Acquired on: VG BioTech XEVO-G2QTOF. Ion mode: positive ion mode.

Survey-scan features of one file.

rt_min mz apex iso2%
4.14 1399.216 1.4e2 -
4.14 153.126 1.0e2 -
4.15 952.135 1.7e2 -
4.16 452.125 2.2e2 -
4.16 188.959 1.4e2 -
4.17 604.267 1.2e2 -
4.17 169.978 2.3e2 -
4.17 141.095 1.1e2 -
4.18 932.265 1.2e2 -
4.19 221.157 1.0e2 -
4.19 110.022 3.5e2 -
4.19 671.175 3.2e2 -
4.19 549.181 1.8e2 -
4.23 933.245 1.6e2 -
4.24 582.202 3.6e2 -
4.24 325.063 1.4e2 -
4.24 102.035 1.0e2 -
4.25 171.991 2.2e2 -
4.25 652.237 2.9e2 -
4.25 199.989 1.3e2 -
4.25 190.955 1.2e2 -
4.26 632.219 2.4e2 -
4.26 355.105 1.7e2 -
4.26 621.252 1.6e2 -
4.26 634.232 1.1e2 -
4.27 109.103 2.7e2 -
4.27 151.111 2.0e2 -
4.28 611.184 2.2e2 -
4.28 302.635 2.0e2 -
4.28 512.192 1.5e2 -
4.29 501.211 3.7e2 -
4.29 543.183 1.6e2 -
4.30 197.115 2.2e2 -
4.30 547.211 1.9e2 -
4.31 303.045 1.9e2 -
4.31 210.151 1.6e2 -
4.31 237.149 1.5e2 -
4.31 763.149 1.3e2 -
4.31 213.149 1.3e2 -
4.33 128.948 2.1e2 -
